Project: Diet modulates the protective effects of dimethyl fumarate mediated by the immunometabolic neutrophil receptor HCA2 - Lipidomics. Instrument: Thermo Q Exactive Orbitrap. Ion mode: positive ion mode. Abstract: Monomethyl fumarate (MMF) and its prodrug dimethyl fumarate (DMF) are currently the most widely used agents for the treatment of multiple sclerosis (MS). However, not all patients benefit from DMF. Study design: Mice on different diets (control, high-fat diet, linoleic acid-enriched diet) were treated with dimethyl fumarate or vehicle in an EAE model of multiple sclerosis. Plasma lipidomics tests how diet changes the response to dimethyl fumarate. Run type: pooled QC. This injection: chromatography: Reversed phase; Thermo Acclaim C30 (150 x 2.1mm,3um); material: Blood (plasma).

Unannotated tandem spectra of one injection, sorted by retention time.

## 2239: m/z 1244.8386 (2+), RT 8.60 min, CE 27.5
645.4879 → 100, 671.5054 → 65, 769.4797 → 52, 828.5530 → 44, 646.4910 → 30, 577.5616 → 27, 795.5013 → 27, 829.5592 → 17, 854.5721 → 16, 701.5649 → 15, 770.4890 → 13, 672.5121 → 13, 623.5115 → 11, 855.5687 → 10

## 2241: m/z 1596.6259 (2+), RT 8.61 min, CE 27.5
645.4880 → 100, 828.5618 → 76, 671.5087 → 74, 701.5610 → 67, 542.4966 → 66, 577.5652 → 56, 666.4891 → 56, 769.4886 → 52, 829.5602 → 47, 854.5658 → 42, 725.5603 → 38, 760.6296 → 32, 770.4882 → 31, 672.5137 → 30

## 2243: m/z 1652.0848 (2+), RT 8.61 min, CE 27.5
671.5063 → 100, 854.5728 → 70, 828.5508 → 67, 795.4977 → 65, 645.4894 → 64, 769.4882 → 45, 2238.4968 → 41, 666.4908 → 38, 1890.6974 → 36, 2730.7969 → 35, 1173.8879 → 34, 646.4868 → 30, 668.1859 → 27, 487.3956 → 24

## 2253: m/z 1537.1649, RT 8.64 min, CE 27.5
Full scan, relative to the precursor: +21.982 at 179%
184.0741 → 100, 146.9821 → 10, 185.0777 → 8, 577.5670 → 7, 125.0007 → 5, 701.5410 → 4, 571.4742 → 4, 822.9620 → 3, 992.1888 → 3, 208.7111 → 3

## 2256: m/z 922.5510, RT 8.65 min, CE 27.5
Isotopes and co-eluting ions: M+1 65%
671.5034 → 100, 146.9822 → 38, 91.9503 → 33, 795.5007 → 29, 86.0966 → 28, 649.5192 → 11, 854.5695 → 11, 624.1382 → 5, 65.9440 → 4, 64.0303 → 3

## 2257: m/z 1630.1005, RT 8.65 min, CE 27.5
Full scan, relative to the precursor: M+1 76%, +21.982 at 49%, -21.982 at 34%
184.0739 → 100, 701.5594 → 17, 645.4922 → 16, 577.5645 → 16, 146.9817 → 15, 1168.1584 → 10, 830.4415 → 10, 647.4954 → 9, 792.7755 → 9, 252.2524 → 7, 326.6042 → 7, 236.1643 → 7, 179.4108 → 6, 227.8338 → 6

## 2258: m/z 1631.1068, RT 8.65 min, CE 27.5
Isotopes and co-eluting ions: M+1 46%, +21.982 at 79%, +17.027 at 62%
184.0738 → 100, 146.9820 → 15, 701.5569 → 13, 645.4882 → 10, 542.4890 → 9, 577.5688 → 8, 668.3316 → 8, 664.5939 → 8, 185.0765 → 6, 240.0735 → 6, 346.5683 → 6, 420.2172 → 6, 133.1267 → 4, 157.9313 → 4

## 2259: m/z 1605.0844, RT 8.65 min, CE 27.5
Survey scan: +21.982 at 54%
184.0739 → 100, 645.4858 → 18, 146.9821 → 17, 701.5585 → 13, 805.7734 → 9, 577.5678 → 9, 727.5910 → 9, 605.0405 → 9, 630.4357 → 9, 963.6220 → 8, 544.5638 → 8, 493.5695 → 7, 133.8076 → 5

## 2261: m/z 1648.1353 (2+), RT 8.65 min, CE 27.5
645.4846 → 100, 769.4770 → 56, 828.5529 → 52, 701.5642 → 47, 577.5648 → 47, 671.5026 → 44, 3023.9675 → 30, 760.6365 → 26, 2144.0496 → 24, 1937.0267 → 20, 1508.6887 → 20, 357.5951 → 14, 237.7921 → 12

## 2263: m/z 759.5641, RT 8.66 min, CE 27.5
184.0739 → 100, 576.5588 → 87, 700.5519 → 35, 86.0967 → 30, 185.0773 → 22, 146.9826 → 21, 186.0789 → 8, 91.9543 → 6, 91.9482 → 5, 520.6139 → 4, 204.7816 → 4, 752.8255 → 3, 722.1198 → 3, 193.9210 → 3

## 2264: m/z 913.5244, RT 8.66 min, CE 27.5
91.9483 → 100, 645.4907 → 92, 91.9548 → 82, 146.9821 → 61, 86.0967 → 28, 672.5092 → 27, 245.7299 → 23, 719.7903 → 22, 309.3695 → 22, 271.8348 → 20, 124.0088 → 18

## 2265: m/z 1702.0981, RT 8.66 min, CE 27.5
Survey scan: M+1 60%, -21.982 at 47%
645.4913 → 100, 577.5668 → 48, 701.5582 → 40, 555.3718 → 37, 851.8001 → 33, 1459.5747 → 31, 883.0731 → 30, 653.7198 → 29, 360.2433 → 28, 146.9816 → 25, 420.4716 → 24, 241.0634 → 23, 281.0468 → 22, 187.5709 → 20

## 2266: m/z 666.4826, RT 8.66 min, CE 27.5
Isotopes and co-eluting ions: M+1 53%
91.9489 → 100, 91.9550 → 51, 146.9826 → 30, 137.0473 → 29, 334.8639 → 29, 330.3087 → 27, 354.9101 → 26, 56.9535 → 25

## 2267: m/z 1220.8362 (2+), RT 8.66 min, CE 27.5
671.5046 → 100, 701.5573 → 76, 577.5656 → 44, 277.6715 → 32, 336.4865 → 31, 196.7070 → 30, 270.9410 → 29, 168.4609 → 28, 183.3700 → 25, 167.9169 → 22

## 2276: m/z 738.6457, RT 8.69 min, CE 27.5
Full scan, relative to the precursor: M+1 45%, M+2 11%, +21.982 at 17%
184.0741 → 100, 86.0966 → 3

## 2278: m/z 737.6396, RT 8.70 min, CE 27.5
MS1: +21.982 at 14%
184.0741 → 100, 86.0967 → 4, 125.0001 → 1

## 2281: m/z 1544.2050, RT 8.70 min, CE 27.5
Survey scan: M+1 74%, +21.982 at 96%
184.0740 → 100, 146.9820 → 7, 578.5675 → 6, 577.5662 → 4, 1306.6626 → 4, 852.5392 → 4, 1496.4259 → 4, 964.6906 → 4, 747.6824 → 4, 495.5036 → 4, 610.9118 → 3, 124.9999 → 3, 548.7230 → 3, 210.0192 → 3

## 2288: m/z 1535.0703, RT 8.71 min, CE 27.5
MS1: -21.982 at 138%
184.0739 → 100, 146.9823 → 32, 645.4828 → 17, 646.4875 → 15, 484.8953 → 13, 829.5401 → 12, 245.9620 → 12, 218.5041 → 10, 238.1143 → 10, 124.7159 → 10, 110.8448 → 9

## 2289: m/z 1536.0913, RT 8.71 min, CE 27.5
184.0739 → 100, 146.9823 → 59, 621.4868 → 51, 571.4714 → 33, 754.5313 → 24, 695.4607 → 23, 804.5481 → 19, 745.4788 → 19, 549.4882 → 18, 703.6946 → 9, 929.8607 → 9, 780.9875 → 9, 210.0849 → 8, 198.0888 → 7

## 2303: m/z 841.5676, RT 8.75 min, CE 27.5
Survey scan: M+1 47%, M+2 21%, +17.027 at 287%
184.0741 → 100, 91.9515 → 84, 573.2964 → 27, 464.3353 → 26, 75.9876 → 25, 147.0257 → 24

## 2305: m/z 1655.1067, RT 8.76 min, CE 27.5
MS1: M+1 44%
621.4874 → 100, 184.0739 → 70, 622.4897 → 48, 745.4847 → 37, 146.9816 → 26, 805.5577 → 25, 804.5589 → 19, 746.4865 → 18, 856.6528 → 12, 383.4136 → 10, 258.6505 → 8, 219.1145 → 7, 246.4192 → 7, 174.4524 → 6

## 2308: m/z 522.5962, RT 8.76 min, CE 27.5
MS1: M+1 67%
522.5986 → 100, 91.9533 → 10, 184.0742 → 6, 91.9480 → 5, 58.0659 → 4, 52.9237 → 4

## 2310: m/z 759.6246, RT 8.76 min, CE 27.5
184.0740 → 100, 185.0775 → 13, 86.0966 → 4, 125.0001 → 1

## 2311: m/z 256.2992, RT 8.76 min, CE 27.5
256.3006 → 100, 62.2483 → 1, 241.7647 → 1, 60.0810 → 1, 106.3091 → 1, 119.6828 → 1, 76.5521 → 1, 80.7254 → 1, 71.5679 → 1

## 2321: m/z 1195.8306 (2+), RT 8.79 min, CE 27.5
621.4872 → 100, 745.4805 → 49, 804.5537 → 43, 622.4905 → 26, 805.5574 → 15, 746.4846 → 14, 599.5048 → 7, 313.2752 → 5, 489.2390 → 3, 198.0885 → 2, 600.5081 → 2, 623.5005 → 1, 1766.2975 → 1, 2115.4668 → 1

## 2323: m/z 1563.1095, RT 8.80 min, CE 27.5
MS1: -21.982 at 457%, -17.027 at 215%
184.0739 → 100, 621.4869 → 21, 622.4899 → 15, 146.9823 → 12, 745.4785 → 7, 623.4965 → 5, 804.5557 → 5, 746.4829 → 4, 782.5725 → 4, 805.5551 → 4, 575.5075 → 3, 597.4899 → 3, 124.9998 → 3, 572.4781 → 3

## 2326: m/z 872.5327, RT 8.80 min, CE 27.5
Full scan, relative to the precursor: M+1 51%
621.4866 → 100, 146.9824 → 40, 86.0968 → 30, 91.9534 → 21, 745.4761 → 20, 804.5541 → 16, 91.9473 → 11, 599.5022 → 9, 109.0306 → 6, 96.9638 → 6, 119.8905 → 6

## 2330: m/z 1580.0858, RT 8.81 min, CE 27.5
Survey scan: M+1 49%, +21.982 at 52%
184.0738 → 100, 621.4814 → 22, 1575.7435 → 10, 494.0440 → 10, 1346.4854 → 9, 1058.6077 → 9, 839.9819 → 8, 146.9814 → 8, 622.4849 → 8, 445.7037 → 8, 374.6075 → 7, 268.7589 → 6, 182.3537 → 5, 208.4882 → 5

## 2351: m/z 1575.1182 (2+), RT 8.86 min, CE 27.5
621.4868 → 100, 804.5533 → 71, 745.4792 → 52, 622.4904 → 39, 805.5573 → 36, 782.5720 → 29, 746.4851 → 27, 526.3309 → 15, 783.5762 → 13, 599.5049 → 8, 478.3309 → 8, 313.2734 → 6, 623.5018 → 5, 806.5629 → 5

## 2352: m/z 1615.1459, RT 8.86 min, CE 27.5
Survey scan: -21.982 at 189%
184.0739 → 100, 185.0771 → 6, 198.0891 → 3, 124.9998 → 2, 648.5074 → 2, 622.4854 → 2, 146.9820 → 2, 621.4861 → 2, 1430.7034 → 2, 1373.8230 → 2, 804.1805 → 2, 922.0274 → 2, 713.8670 → 2, 832.5793 → 2

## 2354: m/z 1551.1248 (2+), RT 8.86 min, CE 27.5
621.4877 → 100, 804.5523 → 65, 745.4812 → 55, 809.5925 → 53, 622.4901 → 36, 805.5524 → 34, 746.4865 → 30, 1190.3248 → 28, 782.5768 → 25, 2320.2717 → 24, 526.3322 → 23, 1261.3508 → 23, 783.5861 → 22, 808.5827 → 21

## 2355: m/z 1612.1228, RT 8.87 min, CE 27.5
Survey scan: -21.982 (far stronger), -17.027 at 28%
647.5041 → 100, 621.4874 → 91, 745.4852 → 46, 146.9819 → 35, 771.4957 → 30, 830.5699 → 20, 804.5580 → 18, 184.0735 → 18, 622.4889 → 12, 1382.5626 → 10, 1188.5631 → 9, 1204.4185 → 8, 676.1719 → 7, 608.6801 → 7

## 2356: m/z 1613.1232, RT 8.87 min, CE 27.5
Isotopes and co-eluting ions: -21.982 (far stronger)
621.4866 → 100, 647.5045 → 76, 622.4920 → 65, 146.9823 → 61, 648.5047 → 51, 184.0740 → 38, 745.4808 → 32, 772.5041 → 28, 746.4847 → 24, 805.5602 → 20, 771.4987 → 19, 831.5805 → 18, 198.0890 → 16, 830.5731 → 15

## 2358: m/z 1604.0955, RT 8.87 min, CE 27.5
184.0736 → 100, 526.3354 → 29, 1204.1110 → 17, 184.0873 → 15, 750.2119 → 15, 375.7586 → 12, 405.8419 → 12, 378.5291 → 11, 246.7093 → 10, 173.8293 → 9, 138.8714 → 8

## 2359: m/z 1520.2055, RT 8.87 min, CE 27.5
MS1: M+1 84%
184.0740 → 100, 940.4435 → 4, 331.8749 → 4, 968.3451 → 3, 1251.6791 → 3, 213.1518 → 3, 308.6006 → 3

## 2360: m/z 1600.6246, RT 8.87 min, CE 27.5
621.4861 → 100, 622.4922 → 57, 146.9823 → 42, 184.0736 → 42, 647.5056 → 38, 745.4817 → 35, 804.5599 → 22, 746.4843 → 20, 805.5558 → 18, 648.5099 → 17, 623.4906 → 13, 599.5035 → 11, 771.4889 → 9, 1438.8796 → 9

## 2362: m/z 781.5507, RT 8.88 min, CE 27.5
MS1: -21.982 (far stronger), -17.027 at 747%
184.0739 → 100, 86.0967 → 7, 91.9517 → 6, 146.9820 → 4, 125.0008 → 2, 525.5684 → 2, 569.4157 → 2, 579.6273 → 2, 740.8236 → 2, 599.4294 → 1, 151.0639 → 1

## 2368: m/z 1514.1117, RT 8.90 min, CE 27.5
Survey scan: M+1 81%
184.0739 → 100, 125.0002 → 3, 782.5706 → 2, 732.5561 → 2, 198.0897 → 2

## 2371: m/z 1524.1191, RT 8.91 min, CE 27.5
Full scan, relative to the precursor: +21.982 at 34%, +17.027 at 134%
184.0739 → 100, 125.0002 → 3, 782.5685 → 2

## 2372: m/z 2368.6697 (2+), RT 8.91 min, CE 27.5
804.5541 → 100, 621.4871 → 97, 745.4811 → 69, 805.5590 → 26, 622.4926 → 15, 746.4823 → 13, 1586.1155 → 9, 1587.1045 → 5, 599.5085 → 5, 796.5876 → 4, 745.3475 → 4, 782.5714 → 3, 489.2429 → 3, 806.5536 → 3

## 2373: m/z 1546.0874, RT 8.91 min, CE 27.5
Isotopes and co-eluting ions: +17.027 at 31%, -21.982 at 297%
184.0738 → 100, 621.4868 → 64, 745.4791 → 25, 804.5532 → 16, 146.9821 → 13, 782.5740 → 3, 124.9996 → 3, 621.5867 → 3, 313.2764 → 3, 599.5065 → 3, 489.2367 → 3, 622.4925 → 2, 1196.5751 → 2, 562.3467 → 2

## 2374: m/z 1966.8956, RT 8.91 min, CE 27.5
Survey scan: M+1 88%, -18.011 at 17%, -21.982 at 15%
184.0739 → 100, 621.4869 → 66, 745.4807 → 29, 622.4902 → 26, 804.5534 → 24, 146.9822 → 16, 805.5576 → 11, 746.4858 → 11, 198.0894 → 9, 599.5060 → 6, 782.5770 → 5, 313.2743 → 4, 623.4951 → 4, 597.4885 → 4

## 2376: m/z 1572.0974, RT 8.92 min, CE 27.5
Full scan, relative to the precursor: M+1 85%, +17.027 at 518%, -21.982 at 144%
184.0738 → 100, 647.5029 → 16, 771.5010 → 7, 146.9818 → 4, 124.9997 → 4, 1424.5229 → 3, 659.2817 → 3, 763.3658 → 3, 671.5791 → 3, 637.0148 → 3, 565.0513 → 3, 597.8031 → 3, 180.0607 → 2, 202.3411 → 2

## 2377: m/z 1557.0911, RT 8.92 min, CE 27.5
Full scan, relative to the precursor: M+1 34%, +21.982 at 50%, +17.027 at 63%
184.0739 → 100, 185.0766 → 7, 124.9997 → 3, 804.5480 → 3, 935.2690 → 3, 488.4294 → 3, 244.2175 → 2, 350.8413 → 2, 173.5850 → 2, 226.0534 → 2, 194.2941 → 2

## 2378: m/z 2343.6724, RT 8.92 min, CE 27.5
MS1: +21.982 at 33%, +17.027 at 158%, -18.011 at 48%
184.0738 → 100, 621.4869 → 67, 745.4804 → 32, 804.5535 → 25, 805.5554 → 15, 198.0886 → 12, 747.4903 → 12, 2246.9062 → 10, 508.6620 → 9, 931.6442 → 9, 587.4235 → 8, 957.5846 → 8, 1072.7372 → 8, 666.6022 → 7

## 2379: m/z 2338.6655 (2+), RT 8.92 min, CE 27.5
621.4888 → 100, 804.5509 → 98, 782.5785 → 83, 745.4835 → 60, 805.5543 → 51, 746.4838 → 40, 622.4927 → 39, 4361.2764 → 31, 3765.8198 → 27, 783.5761 → 22, 453.8992 → 20

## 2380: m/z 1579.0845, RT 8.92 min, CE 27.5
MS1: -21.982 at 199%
184.0739 → 100, 621.4881 → 61, 622.4953 → 31, 146.9818 → 20, 804.5587 → 10, 805.5688 → 10, 746.4833 → 9, 158.2558 → 6, 141.1547 → 5, 157.8337 → 5

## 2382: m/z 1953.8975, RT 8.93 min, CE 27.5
184.0738 → 100, 621.4861 → 86, 622.4895 → 49, 745.4767 → 47, 804.5476 → 45, 146.9818 → 35, 805.5609 → 21, 1909.9039 → 13, 746.4811 → 12, 198.0891 → 11, 782.5593 → 11, 449.9483 → 9, 216.1095 → 8, 276.5979 → 7

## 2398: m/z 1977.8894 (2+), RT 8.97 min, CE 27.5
621.4874 → 100, 804.5541 → 82, 745.4794 → 60, 622.4905 → 26, 805.5584 → 23, 746.4846 → 17, 647.5045 → 13, 830.5781 → 9, 780.5513 → 7, 599.5016 → 6, 1603.5092 → 5, 806.5651 → 5, 3450.9805 → 4, 771.4956 → 4

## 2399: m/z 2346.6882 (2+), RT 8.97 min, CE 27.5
804.5535 → 100, 782.5669 → 91, 805.5566 → 75, 621.4875 → 74, 622.4894 → 53, 745.4807 → 44, 830.5706 → 41, 781.5561 → 38, 780.5497 → 36, 3645.0017 → 30, 3292.2219 → 29, 746.4854 → 28, 1299.5284 → 25, 598.4915 → 25

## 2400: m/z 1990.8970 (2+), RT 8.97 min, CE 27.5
621.4872 → 100, 804.5540 → 80, 745.4805 → 59, 647.5035 → 29, 805.5582 → 27, 830.5705 → 25, 622.4895 → 24, 771.5033 → 17, 746.4829 → 15, 648.5096 → 8, 599.5055 → 7, 831.5732 → 5, 772.5007 → 5, 1587.1262 → 4

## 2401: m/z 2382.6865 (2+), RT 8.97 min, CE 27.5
804.5535 → 100, 621.4867 → 97, 745.4810 → 67, 805.5587 → 43, 647.5034 → 42, 622.4915 → 33, 830.5693 → 32, 746.4817 → 26, 771.4943 → 24, 831.5699 → 14, 806.5543 → 12, 772.5014 → 11, 648.5094 → 10, 599.5058 → 8

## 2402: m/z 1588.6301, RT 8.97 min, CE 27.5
184.0739 → 100, 621.4865 → 35, 622.4902 → 30, 146.9822 → 23, 647.5038 → 16, 623.4951 → 12, 745.4794 → 11, 746.4830 → 11, 804.5504 → 10, 597.4900 → 8, 805.5576 → 7, 198.0897 → 6, 806.5614 → 6, 747.4869 → 5

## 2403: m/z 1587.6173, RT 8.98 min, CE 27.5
621.4870 → 100, 622.4908 → 63, 146.9822 → 36, 745.4808 → 35, 746.4845 → 26, 184.0738 → 22, 804.5532 → 20, 805.5565 → 19, 647.5012 → 11, 599.5034 → 8, 313.2744 → 7, 597.4889 → 7, 600.5085 → 6, 198.0894 → 6

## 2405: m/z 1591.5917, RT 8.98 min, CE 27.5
184.0739 → 100, 185.0773 → 6, 125.0002 → 3, 198.0895 → 2, 782.5720 → 1, 809.5876 → 1, 808.5887 → 1, 783.5739 → 1

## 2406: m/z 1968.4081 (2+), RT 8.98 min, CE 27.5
621.4860 → 100, 804.5545 → 96, 805.5555 → 62, 622.4906 → 62, 745.4812 → 59, 782.5706 → 49, 647.5032 → 46, 746.4846 → 42, 780.5518 → 41, 597.4854 → 31, 830.5662 → 30, 721.4782 → 29, 771.4973 → 29, 648.5104 → 28

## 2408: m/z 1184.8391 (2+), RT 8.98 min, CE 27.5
621.4857 → 100, 622.4938 → 62, 804.5605 → 47, 597.4917 → 46, 721.4888 → 38, 647.5066 → 38, 780.5588 → 38, 598.4968 → 35, 745.4869 → 34, 746.4874 → 34, 184.0741 → 30, 781.5668 → 26, 782.5673 → 23, 722.4917 → 22

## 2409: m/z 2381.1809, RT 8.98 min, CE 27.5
184.0739 → 100, 621.4860 → 83, 804.5618 → 50, 745.4767 → 45, 622.4957 → 29, 647.5038 → 26, 198.0895 → 25, 597.4843 → 22, 648.5067 → 21, 830.5745 → 20, 1151.3174 → 16, 771.5018 → 16, 721.4783 → 16, 1646.7222 → 15

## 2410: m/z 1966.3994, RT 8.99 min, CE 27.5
621.4869 → 100, 146.9822 → 38, 804.5561 → 36, 745.4813 → 35, 184.0736 → 33, 622.4877 → 33, 597.4879 → 25, 647.5068 → 23, 780.5560 → 14, 198.0893 → 14, 746.4830 → 13, 721.4843 → 12, 805.5594 → 11, 575.5085 → 10

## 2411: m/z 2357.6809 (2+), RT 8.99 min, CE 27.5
804.5546 → 100, 621.4861 → 95, 745.4807 → 63, 780.5536 → 56, 597.4847 → 34, 805.5613 → 32, 647.5065 → 32, 721.4814 → 30, 830.5657 → 27, 746.4872 → 23, 622.4926 → 22, 771.5040 → 16, 781.5632 → 14, 648.5064 → 13

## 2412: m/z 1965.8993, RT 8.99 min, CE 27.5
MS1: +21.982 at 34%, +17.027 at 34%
621.4894 → 100, 745.4844 → 41, 804.5535 → 39, 146.9822 → 39, 597.4861 → 35, 184.0739 → 26, 622.4958 → 23, 780.5559 → 16, 647.5035 → 16, 721.4846 → 14, 198.0890 → 11, 746.4800 → 10, 599.5034 → 8, 771.4962 → 7

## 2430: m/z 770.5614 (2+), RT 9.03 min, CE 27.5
184.0739 → 100, 125.0003 → 3, 186.0792 → 1, 185.0773 → 1, 1527.8907 → 1

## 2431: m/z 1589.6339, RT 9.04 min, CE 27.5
184.0739 → 100, 647.5010 → 30, 146.9823 → 27, 597.4868 → 25, 648.5063 → 23, 598.4914 → 19, 721.4853 → 13, 771.4968 → 11, 781.5569 → 11, 772.5035 → 10, 722.4862 → 8, 780.5541 → 8, 831.5767 → 8, 830.5717 → 6

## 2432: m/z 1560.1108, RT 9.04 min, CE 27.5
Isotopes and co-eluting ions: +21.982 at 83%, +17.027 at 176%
184.0739 → 100, 1495.0520 → 9, 1208.1243 → 8, 1462.5920 → 8, 1404.1210 → 8, 823.6552 → 8, 1489.6390 → 8, 550.8544 → 7, 502.3356 → 7, 185.0780 → 7, 847.6397 → 6, 537.4186 → 6, 619.8187 → 6, 656.4658 → 6

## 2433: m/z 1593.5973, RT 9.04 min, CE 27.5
184.0739 → 100, 185.0777 → 11, 186.0782 → 3, 124.9996 → 3, 198.0892 → 3, 502.3303 → 2, 526.3298 → 2, 1135.0164 → 2, 424.2844 → 1, 1065.7141 → 1, 809.5966 → 1, 400.1717 → 1, 603.1215 → 1, 485.2998 → 1

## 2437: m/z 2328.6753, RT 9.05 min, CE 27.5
184.0738 → 100, 597.4897 → 19, 780.5533 → 16, 502.3323 → 10, 721.4798 → 9, 185.0768 → 9, 1417.8457 → 7, 874.3104 → 7, 782.5620 → 6, 198.0892 → 6, 478.1535 → 6, 702.0468 → 6, 323.3442 → 6, 490.0201 → 6

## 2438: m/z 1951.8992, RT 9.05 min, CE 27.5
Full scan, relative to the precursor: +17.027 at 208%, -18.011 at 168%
597.4911 → 100, 780.5535 → 82, 184.0736 → 80, 721.4843 → 69, 146.9818 → 49, 598.4905 → 46, 198.0886 → 39, 502.3323 → 38, 478.3341 → 32, 508.5584 → 29, 508.4929 → 28, 722.4844 → 28, 575.5114 → 28, 1181.9558 → 27

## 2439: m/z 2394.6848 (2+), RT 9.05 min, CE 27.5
1445.6990 → 100, 1544.7942 → 95, 698.4882 → 92, 399.7096 → 83, 399.5933 → 78

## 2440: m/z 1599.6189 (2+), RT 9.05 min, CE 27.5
2025.2651 → 100, 935.3826 → 87, 2736.0823 → 87, 1103.1948 → 72, 982.3071 → 70, 459.4323 → 67, 445.4719 → 63

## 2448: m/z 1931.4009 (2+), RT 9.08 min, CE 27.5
780.5538 → 100, 597.4872 → 74, 721.4807 → 62, 781.5573 → 50, 598.4908 → 35, 722.4865 → 27, 575.5054 → 18, 782.5606 → 16, 623.4993 → 13, 621.4850 → 12, 806.5707 → 11, 804.5510 → 10, 599.4951 → 8, 576.5079 → 8

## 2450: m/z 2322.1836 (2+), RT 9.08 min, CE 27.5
780.5533 → 100, 597.4863 → 59, 721.4807 → 59, 781.5562 → 34, 722.4829 → 21, 598.4914 → 18, 830.5699 → 14, 647.5053 → 14, 575.5032 → 14, 771.5030 → 9, 804.5554 → 7, 831.5742 → 6, 621.4912 → 6, 576.5118 → 5

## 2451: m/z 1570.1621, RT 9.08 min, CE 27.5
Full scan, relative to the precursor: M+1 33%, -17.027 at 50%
184.0739 → 100, 185.0775 → 18, 186.0783 → 8, 502.3334 → 4, 198.0890 → 4, 124.9999 → 3, 478.3301 → 2, 576.5179 → 1, 503.3362 → 1

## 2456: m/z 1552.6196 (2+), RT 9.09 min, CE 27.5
780.5522 → 100, 597.4869 → 90, 721.4803 → 73, 781.5582 → 64, 722.4861 → 47, 598.4907 → 43, 575.5054 → 27, 502.3353 → 19, 623.5024 → 18, 647.5065 → 18, 807.5747 → 17, 782.5623 → 15, 758.5699 → 15, 747.4996 → 14

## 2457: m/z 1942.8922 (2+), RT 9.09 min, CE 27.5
780.5537 → 100, 597.4865 → 71, 721.4804 → 66, 781.5579 → 31, 647.5021 → 24, 598.4911 → 23, 830.5687 → 18, 771.4987 → 18, 722.4835 → 17, 575.5027 → 15, 831.5779 → 7, 621.4876 → 7, 1538.0974 → 6, 576.5089 → 6

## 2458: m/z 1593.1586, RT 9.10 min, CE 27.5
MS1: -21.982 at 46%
184.0739 → 100, 185.0772 → 6, 124.9996 → 3, 198.0895 → 2, 784.5856 → 1

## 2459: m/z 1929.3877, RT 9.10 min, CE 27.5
597.4870 → 100, 780.5543 → 69, 721.4796 → 46, 146.9822 → 45, 575.5093 → 40, 621.4860 → 36, 198.0896 → 25, 184.0735 → 22, 804.5579 → 20, 478.3303 → 15, 502.3307 → 14, 745.4828 → 14, 722.4850 → 13, 598.4880 → 13

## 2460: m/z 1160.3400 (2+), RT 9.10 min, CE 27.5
597.4875 → 100, 780.5536 → 63, 721.4799 → 62, 598.4902 → 59, 781.5571 → 46, 722.4824 → 39, 575.5041 → 24, 576.5082 → 12, 782.5633 → 11, 599.4977 → 7, 723.4881 → 7, 184.0737 → 5, 465.2403 → 4, 198.0895 → 3

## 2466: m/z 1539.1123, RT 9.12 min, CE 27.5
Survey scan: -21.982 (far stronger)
597.4869 → 100, 146.9821 → 93, 721.4800 → 50, 598.4901 → 47, 780.5531 → 44, 575.5049 → 29, 722.4836 → 25, 781.5562 → 25, 576.5079 → 13, 184.0737 → 11, 198.0895 → 10, 465.2382 → 5, 599.4932 → 2, 147.9855 → 2

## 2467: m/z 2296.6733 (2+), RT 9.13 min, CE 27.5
780.5538 → 100, 597.4869 → 56, 721.4802 → 53, 781.5562 → 22, 575.5050 → 11, 598.4905 → 11, 722.4836 → 11, 1538.1163 → 10, 1539.1265 → 4, 772.5883 → 4, 576.5076 → 3, 782.5529 → 2, 465.2374 → 2, 478.3295 → 1

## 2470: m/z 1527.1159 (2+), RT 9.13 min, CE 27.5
780.5526 → 100, 597.4877 → 77, 502.3310 → 76, 721.4797 → 64, 781.5538 → 46, 758.5717 → 37, 478.3309 → 35, 598.4908 → 31, 722.4822 → 29, 1148.8367 → 27, 575.5054 → 25, 759.5735 → 18, 1149.3420 → 18, 503.3351 → 18

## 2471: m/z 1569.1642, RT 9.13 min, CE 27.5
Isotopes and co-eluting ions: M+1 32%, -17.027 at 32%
184.0739 → 100, 185.0774 → 11, 186.0784 → 4, 125.0002 → 3, 198.0894 → 2, 502.3300 → 2

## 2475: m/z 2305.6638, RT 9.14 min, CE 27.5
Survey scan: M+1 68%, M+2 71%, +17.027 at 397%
597.4877 → 100, 780.5527 → 92, 184.0740 → 62, 721.4793 → 46, 781.5566 → 39, 598.4920 → 29, 575.5079 → 28, 198.0895 → 23, 722.4794 → 16, 502.3298 → 16, 599.5008 → 14, 579.3275 → 14, 1734.2979 → 13, 1430.5255 → 12

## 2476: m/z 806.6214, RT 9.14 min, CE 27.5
184.0739 → 100, 146.9822 → 28, 623.5017 → 15, 86.0966 → 13, 601.5214 → 5, 747.4973 → 2, 125.0000 → 2, 185.0777 → 1, 60.0813 → 1, 95.0857 → 1, 465.2397 → 1, 104.1070 → 1

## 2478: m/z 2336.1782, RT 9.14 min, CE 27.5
597.4858 → 100, 721.4781 → 59, 780.5527 → 58, 598.4903 → 46, 623.5046 → 39, 781.5563 → 38, 575.5050 → 34, 722.4852 → 32, 198.0892 → 26, 184.0736 → 21, 806.5643 → 20, 747.4975 → 20, 647.5021 → 17, 624.5063 → 13

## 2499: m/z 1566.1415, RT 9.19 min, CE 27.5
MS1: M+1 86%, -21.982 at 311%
184.0740 → 100, 146.9822 → 7, 624.5065 → 4, 597.4864 → 4, 598.4912 → 4, 623.5030 → 3, 198.0896 → 3, 125.0003 → 3, 808.5840 → 3, 575.5036 → 2, 721.4758 → 2, 758.5688 → 2, 780.5551 → 2, 781.5589 → 2

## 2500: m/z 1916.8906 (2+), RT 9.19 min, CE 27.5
780.5538 → 100, 597.4870 → 73, 721.4803 → 61, 781.5569 → 28, 598.4904 → 19, 722.4827 → 16, 575.5051 → 15, 1538.1204 → 8, 1539.1254 → 4, 772.5876 → 4, 576.5062 → 3, 782.5634 → 3, 465.2375 → 2, 524.3143 → 2

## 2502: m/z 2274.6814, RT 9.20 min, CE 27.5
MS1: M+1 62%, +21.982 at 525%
184.0739 → 100, 758.5726 → 11, 185.0766 → 3, 198.0897 → 2, 1194.0945 → 2, 2263.0364 → 2, 1087.1467 → 2, 638.3811 → 2, 713.3606 → 1, 677.7903 → 1, 777.8724 → 1, 526.4432 → 1, 362.2600 → 1, 238.3497 → 1

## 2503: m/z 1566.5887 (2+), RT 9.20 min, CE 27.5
808.5846 → 100, 758.5723 → 85, 782.5658 → 50, 807.5740 → 44, 624.5054 → 39, 598.4901 → 37, 781.5571 → 37, 623.5023 → 31, 597.4884 → 31, 575.5046 → 30, 722.4827 → 28, 721.4798 → 28, 780.5555 → 28, 748.5004 → 28

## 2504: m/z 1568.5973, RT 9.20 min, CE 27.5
184.0739 → 100, 185.0774 → 3, 784.5864 → 3, 125.0002 → 3, 198.0897 → 2

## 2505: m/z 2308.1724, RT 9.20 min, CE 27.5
597.4877 → 100, 184.0742 → 70, 780.5552 → 59, 721.4841 → 50, 198.0893 → 41, 502.3329 → 29, 598.4926 → 26, 478.3306 → 24, 575.5061 → 23, 778.0482 → 18, 781.5533 → 14, 804.5511 → 13, 722.4836 → 13, 576.5113 → 13

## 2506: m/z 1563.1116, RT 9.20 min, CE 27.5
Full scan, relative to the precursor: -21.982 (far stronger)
597.4890 → 100, 146.9824 → 84, 621.4902 → 45, 780.5530 → 42, 721.4854 → 38, 184.0743 → 37, 198.0897 → 25, 598.4962 → 22, 781.5553 → 22, 575.5068 → 21, 622.4952 → 21, 623.5068 → 21, 745.4877 → 14, 647.5087 → 11
